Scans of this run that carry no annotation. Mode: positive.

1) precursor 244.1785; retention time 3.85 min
dominant:
159.069
major:
160.074 / 172.078 / 175.062 / 242.158
minor:
146.064 / 147.066 / 173.085 / 184.077 / 185.085 / 186.085
trace:
158.056 / 168.083 / 169.083 / 174.087 / 200.079

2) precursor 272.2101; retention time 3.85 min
dominant:
159.069 / 184.076 / 185.083 / 270.186
major:
172.077
minor:
158.064 / 160.072 / 173.081 / 175.066 / 186.091 / 188.064 / 200.109
trace:
104.054 / 128.054 / 132.073 / 146.063 / 162.053 / 168.083 / 184.158

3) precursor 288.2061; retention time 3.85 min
dominant:
159.071 / 175.062 / 270.185 / 286.184
major:
176.073 / 186.077 / 198.091 / 202.089 / 240.138
minor:
119.044 / 128.046 / 130.062 / 147.075 / 156.075 / 162.063 / 168.078 / 170.055 / 172.072 / 183.079 / 184.069 / 189.073 / 212.100 / 226.143 / 228.237 / 241.144 / 268.159 / 269.173 / 271.193

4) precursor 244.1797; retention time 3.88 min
dominant:
159.070
major:
172.077 / 184.078 / 185.083 / 242.155
minor:
130.065 / 160.073 / 168.083 / 173.083 / 186.086
trace:
175.066

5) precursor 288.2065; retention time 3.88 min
dominant:
159.071 / 175.065 / 198.088 / 286.187
major:
130.066 / 146.064 / 160.081 / 176.060 / 184.075 / 185.075 / 186.070 / 187.058 / 212.114 / 270.187
minor:
132.044 / 147.072 / 147.134 / 158.060 / 161.072 / 171.061 / 172.076 / 183.060 / 188.070 / 189.073 / 191.080 / 210.104 / 240.135 / 268.169

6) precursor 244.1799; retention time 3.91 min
dominant:
159.070
major:
172.078
minor:
130.066 / 160.073 / 173.084
trace:
158.061 / 242.154

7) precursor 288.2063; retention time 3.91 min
dominant:
175.064 / 198.095 / 286.179
major:
144.045 / 146.063 / 159.068 / 162.058 / 184.082 / 186.087 / 188.071 / 202.084
minor:
133.056 / 143.068 / 158.056 / 160.081 / 173.085 / 176.065 / 183.073 / 185.084 / 187.093 / 189.084 / 196.082 / 199.101 / 209.135 / 212.108 / 244.169 / 270.183 / 272.161

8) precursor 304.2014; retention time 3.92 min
dominant:
286.182
major:
146.064 / 214.086 / 287.178
minor:
132.044 / 134.065 / 141.062 / 157.079 / 158.064 / 159.070 / 170.104 / 172.072 / 175.068 / 185.075 / 186.065 / 188.079 / 199.092 / 210.104 / 226.123 / 245.179 / 256.995 / 288.183 / 302.177

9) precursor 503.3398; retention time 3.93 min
dominant:
244.171
major:
260.165
minor:
245.173 / 261.170
trace:
159.067 / 171.141 / 211.091 / 258.181 / 266.169 / 276.945 / 293.117 / 329.701 / 437.169

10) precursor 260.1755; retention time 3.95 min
dominant:
175.065
major:
147.069 / 159.070
minor:
146.062 / 162.057 / 172.077 / 176.068 / 186.094 / 188.073 / 189.079
trace:
158.061 / 160.073 / 174.059 / 258.180

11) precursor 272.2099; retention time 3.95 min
dominant:
159.070 / 270.189
major:
172.076 / 184.075 / 185.085
minor:
130.067 / 160.074 / 168.084 / 173.083 / 175.064 / 186.091 / 198.096
trace:
158.067 / 178.920 / 188.070 / 200.105

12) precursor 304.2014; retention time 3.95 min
dominant:
286.181
major:
159.070 / 287.186
minor:
128.046 / 130.067 / 131.072 / 147.068 / 158.062 / 160.074 / 162.059 / 172.079 / 174.056 / 176.074 / 177.074 / 182.096 / 183.070 / 184.086 / 185.085 / 187.058 / 188.070 / 196.072 / 198.093 / 199.088 / 201.076 / 240.146 / 245.180 / 268.188
trace:
214.087

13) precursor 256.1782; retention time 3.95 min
dominant:
159.069 / 172.081 / 175.064 / 188.069
major:
146.063 / 184.078 / 185.086 / 186.063 / 200.074
minor:
127.032 / 130.074 / 139.056 / 147.068 / 158.056 / 160.075 / 162.051 / 168.090 / 174.055 / 198.084 / 210.096 / 214.078 / 227.102

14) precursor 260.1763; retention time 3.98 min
dominant:
159.070 / 175.066
major:
147.068 / 162.057 / 172.078 / 186.093
minor:
130.067 / 146.062 / 158.062 / 160.073 / 173.083 / 176.070 / 188.074 / 189.079
trace:
144.046 / 148.074 / 163.059 / 187.098 / 200.108 / 214.126

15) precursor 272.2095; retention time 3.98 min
dominant:
159.069 / 184.077 / 270.188
major:
160.073 / 172.077 / 185.085 / 186.093
minor:
145.049 / 168.083 / 173.082 / 198.097
trace:
105.053 / 132.051 / 167.079 / 175.068 / 187.099 / 213.109

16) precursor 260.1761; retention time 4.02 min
dominant:
159.070 / 175.065
major:
147.069 / 162.056 / 172.078 / 176.070 / 186.093 / 188.072
minor:
130.066 / 144.046 / 146.061 / 158.061 / 160.073 / 173.084 / 189.077 / 258.176
trace:
148.074 / 174.057 / 187.094 / 200.106 / 214.123 / 242.157

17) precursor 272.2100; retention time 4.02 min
dominant:
159.070 / 184.078 / 270.189
major:
172.076 / 185.086 / 186.093
minor:
130.067 / 158.062 / 160.070 / 173.081 / 175.066 / 198.095 / 199.098
trace:
162.060 / 168.084 / 178.102 / 188.078 / 200.114

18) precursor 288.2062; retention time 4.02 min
dominant:
175.066 / 184.080 / 198.094 / 286.181
major:
147.068 / 156.083 / 159.070 / 162.058 / 172.080 / 188.069
minor:
118.044 / 143.099 / 144.046 / 158.060 / 160.069 / 161.892 / 170.061 / 174.055 / 176.069 / 177.074 / 186.075 / 189.075 / 196.082 / 202.108 / 212.109 / 224.115 / 233.135 / 242.195

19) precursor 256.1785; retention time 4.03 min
dominant:
159.069 / 175.063 / 184.081 / 186.058
major:
146.064 / 172.076 / 174.057 / 185.086 / 188.073
minor:
60.965 / 102.055 / 130.067 / 147.068 / 158.060 / 161.051 / 176.074 / 177.015 / 189.077 / 200.065 / 201.081 / 202.053 / 214.087 / 252.266
trace:
205.054 / 216.097

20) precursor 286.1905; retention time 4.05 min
dominant:
159.071 / 175.065
major:
146.060 / 162.059 / 172.077 / 184.078 / 185.084 / 186.064 / 188.073 / 198.090 / 284.204
minor:
123.118 / 145.057 / 147.076 / 158.065 / 160.075 / 161.083 / 173.065 / 176.066 / 177.054 / 200.074 / 201.076 / 202.087 / 210.095 / 212.119 / 230.122 / 240.139 / 270.186

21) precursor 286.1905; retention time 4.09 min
dominant:
159.070 / 175.065 / 184.073 / 198.094
major:
162.058 / 172.074 / 188.070
minor:
120.047 / 145.057 / 146.063 / 158.061 / 160.081 / 173.085 / 174.059 / 176.065 / 177.061 / 180.080 / 185.084 / 186.083 / 189.077 / 196.073 / 199.095 / 200.077 / 202.086 / 203.087 / 212.143 / 226.120 / 284.202

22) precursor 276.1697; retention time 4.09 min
dominant:
175.067 / 274.187
minor:
146.064 / 147.071 / 159.071 / 160.072 / 162.057 / 172.080 / 173.077 / 176.070 / 178.052 / 188.072 / 202.094 / 273.205
trace:
131.013 / 132.044 / 134.095 / 144.045 / 148.070 / 157.895 / 179.056 / 186.090 / 189.076 / 203.087 / 214.120 / 217.110 / 230.117

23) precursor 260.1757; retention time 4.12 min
dominant:
175.066
major:
147.070 / 188.073
minor:
146.063 / 176.070 / 186.058 / 189.078 / 258.179
trace:
202.088

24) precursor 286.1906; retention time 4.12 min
dominant:
158.060 / 159.072 / 175.064 / 184.078 / 186.062 / 198.093
major:
144.045 / 146.058 / 147.064 / 160.075 / 162.055 / 170.065 / 172.076 / 183.064 / 185.081 / 188.070 / 200.078 / 202.091 / 240.135
minor:
120.050 / 154.061 / 173.085 / 174.056 / 199.098 / 203.091 / 212.113 / 226.130 / 284.195

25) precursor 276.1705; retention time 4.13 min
dominant:
274.183
major:
175.065
minor:
104.047 / 146.062 / 147.071 / 159.069 / 160.072 / 172.072 / 174.062 / 176.068 / 186.100 / 188.072 / 202.089 / 273.206
trace:
128.046 / 130.066 / 158.082 / 162.060 / 171.095 / 172.917 / 178.057 / 181.083 / 187.088 / 189.077 / 200.119 / 203.096 / 258.161

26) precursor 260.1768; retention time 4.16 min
dominant:
175.066
major:
188.073
minor:
146.062 / 147.070 / 176.069
trace:
148.073 / 189.079

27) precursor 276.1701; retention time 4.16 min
dominant:
274.184
major:
175.064 / 273.203
minor:
147.066 / 159.070 / 160.070 / 176.070 / 186.090 / 188.075 / 202.086
trace:
105.031 / 133.049 / 134.051 / 145.057 / 158.066 / 162.063 / 189.080 / 201.076 / 203.087 / 216.096 / 230.118 / 231.183 / 256.137

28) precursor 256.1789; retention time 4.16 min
dominant:
159.071 / 175.064 / 186.058
major:
172.077 / 184.076 / 188.073
minor:
104.054 / 132.058 / 146.060 / 151.122 / 160.063 / 161.050 / 168.084 / 173.084 / 176.069 / 185.088 / 200.082 / 202.093 / 235.926
trace:
131.079 / 145.949 / 162.063 / 174.053 / 199.110 / 206.013 / 212.114 / 214.086 / 222.001

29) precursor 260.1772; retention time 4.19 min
dominant:
175.066
major:
188.073
minor:
146.062 / 147.070 / 176.069 / 189.077
trace:
159.068 / 186.057 / 258.185

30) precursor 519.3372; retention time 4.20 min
dominant:
260.167
major:
261.168
minor:
258.178

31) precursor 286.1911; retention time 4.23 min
dominant:
159.068 / 184.078 / 198.093
major:
146.063 / 158.061 / 160.076 / 162.058 / 172.076 / 174.053 / 175.066 / 183.068 / 185.086 / 188.073 / 212.112 / 284.207
minor:
147.067 / 171.066 / 173.083 / 176.069 / 177.043 / 186.074 / 187.068 / 199.096 / 200.081 / 202.083 / 226.122 / 240.142 / 268.172

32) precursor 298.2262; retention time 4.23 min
dominant:
159.069 / 172.080
major:
173.085 / 198.086
minor:
133.056 / 145.049 / 160.075 / 175.069 / 183.069 / 184.071 / 186.100 / 199.099 / 210.104 / 212.105 / 254.152 / 296.202

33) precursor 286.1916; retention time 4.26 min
dominant:
159.069 / 184.076 / 198.091
major:
146.060 / 158.062 / 162.057 / 172.075 / 175.064 / 183.068 / 185.085 / 188.071 / 199.099 / 212.105 / 284.199
minor:
130.068 / 144.042 / 147.069 / 160.072 / 170.064 / 173.081 / 174.058 / 176.071 / 186.068 / 202.087 / 226.122 / 240.141 / 254.159 / 269.170

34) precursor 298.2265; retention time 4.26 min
dominant:
159.069 / 172.076
major:
160.073
minor:
85.027 / 145.064 / 156.043 / 158.079 / 162.055 / 167.075 / 173.081 / 175.061 / 185.084 / 186.100 / 199.101 / 200.107 / 210.086 / 212.105 / 228.140 / 230.108 / 246.118 / 254.213 / 258.181 / 270.188

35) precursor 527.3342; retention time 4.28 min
dominant:
270.187
minor:
152.024 / 185.084 / 211.135 / 239.089 / 258.151 / 262.170 / 271.191 / 272.207 / 273.207 / 381.259
trace:
167.017 / 250.174 / 270.282 / 274.183 / 287.200 / 311.129 / 357.185

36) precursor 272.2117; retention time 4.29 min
dominant:
159.070 / 184.078 / 270.188
major:
172.078 / 185.084
minor:
160.074 / 168.083 / 173.082 / 175.064 / 186.090 / 198.093
trace:
158.062

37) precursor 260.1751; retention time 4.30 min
dominant:
175.064 / 186.056 / 258.152
major:
146.062 / 147.069 / 188.072
minor:
174.056 / 176.067 / 187.061 / 189.079 / 200.074 / 201.077 / 202.087
trace:
130.064 / 133.051 / 159.064 / 184.077

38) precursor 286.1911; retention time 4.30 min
dominant:
159.069 / 184.077 / 198.092
major:
158.059 / 162.057 / 172.077 / 175.063 / 186.065 / 284.201
minor:
146.062 / 147.062 / 156.079 / 160.078 / 174.057 / 176.068 / 183.067 / 185.084 / 188.070 / 199.098 / 200.080 / 202.086 / 212.105 / 226.122 / 240.140
trace:
132.044 / 161.075 / 168.084 / 216.103

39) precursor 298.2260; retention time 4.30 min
dominant:
159.069 / 172.076
major:
173.088 / 198.095
minor:
130.066 / 160.085 / 174.081 / 175.061 / 177.048 / 178.051 / 183.064 / 184.080 / 187.101 / 196.073 / 197.092 / 210.086 / 211.082 / 212.105 / 229.133 / 235.085 / 242.154 / 245.089 / 256.209 / 296.211

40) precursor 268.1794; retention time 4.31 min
dominant:
184.078 / 185.086
major:
159.070
minor:
168.082 / 172.077 / 186.093 / 198.093
trace:
199.098

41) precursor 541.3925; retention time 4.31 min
dominant:
270.186 / 272.201
major:
271.188
minor:
185.086 / 273.208 / 286.175
trace:
184.080 / 268.222 / 323.940

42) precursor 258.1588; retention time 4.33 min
dominant:
175.065 / 186.057
major:
188.072
minor:
146.063 / 147.070 / 174.060 / 176.069 / 187.060 / 189.080 / 200.075 / 201.078
trace:
132.046 / 159.070 / 184.082 / 202.087

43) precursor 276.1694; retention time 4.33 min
dominant:
175.064 / 274.188
major:
273.205
minor:
146.065 / 147.069 / 159.072 / 160.072 / 161.079 / 174.084 / 176.068 / 188.076 / 276.169
trace:
118.065 / 178.053 / 202.088

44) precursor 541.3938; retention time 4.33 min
dominant:
270.187 / 272.202
minor:
271.191 / 273.204
trace:
185.084

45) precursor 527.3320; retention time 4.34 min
dominant:
270.185 / 272.200
major:
271.183
minor:
85.028 / 169.050 / 184.080 / 185.084 / 187.067 / 197.128 / 228.921 / 268.159 / 275.103 / 286.143 / 289.029 / 333.986 / 334.207 / 357.170 / 381.263 / 465.081
trace:
287.179

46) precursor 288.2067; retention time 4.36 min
dominant:
159.069 / 175.063 / 286.182
major:
158.061 / 162.057 / 172.077 / 184.078 / 186.088 / 198.093
minor:
146.060 / 147.067 / 156.081 / 160.073 / 163.057 / 173.084 / 176.070 / 183.067 / 185.085 / 188.074 / 189.077 / 199.096 / 214.126 / 270.185
trace:
130.063 / 144.044 / 174.058 / 200.078 / 210.095

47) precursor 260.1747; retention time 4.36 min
dominant:
175.064 / 186.057
major:
147.069 / 258.155
minor:
119.076 / 130.059 / 146.062 / 160.073 / 174.052 / 176.070 / 187.059 / 188.074 / 200.072 / 202.083
trace:
118.069 / 129.073 / 132.075 / 161.050 / 162.055 / 189.077 / 190.082 / 208.132

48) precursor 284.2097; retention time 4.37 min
dominant:
159.069 / 184.079 / 198.093
major:
162.057 / 172.077 / 174.059 / 175.064 / 183.070 / 185.083 / 186.063 / 240.137
minor:
117.056 / 146.060 / 156.082 / 158.063 / 160.078 / 176.078 / 180.081 / 183.955 / 188.070 / 199.098 / 200.070 / 202.089 / 210.098 / 212.107 / 226.125 / 241.134 / 268.167

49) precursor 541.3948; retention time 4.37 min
dominant:
270.187 / 272.202
minor:
271.189 / 273.203
trace:
185.084

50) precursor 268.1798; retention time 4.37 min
dominant:
184.078 / 185.085
major:
159.070
minor:
168.082 / 172.077 / 186.092 / 198.092
trace:
158.063 / 199.099

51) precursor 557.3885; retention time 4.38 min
dominant:
270.187 / 272.199 / 286.186
major:
271.191 / 288.197
minor:
79.929 / 156.075 / 222.211 / 225.137 / 247.089 / 273.212 / 284.204 / 285.205 / 287.195 / 289.201 / 299.205 / 302.987 / 316.141 / 330.002 / 479.528 / 555.288
trace:
162.055 / 298.215 / 331.950

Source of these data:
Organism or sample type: Pseudomonas aeruginosa
Mass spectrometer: microTOF LC
Extract: ethyl acetate/methanol
Genotype: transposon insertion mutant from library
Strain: PA14
Project: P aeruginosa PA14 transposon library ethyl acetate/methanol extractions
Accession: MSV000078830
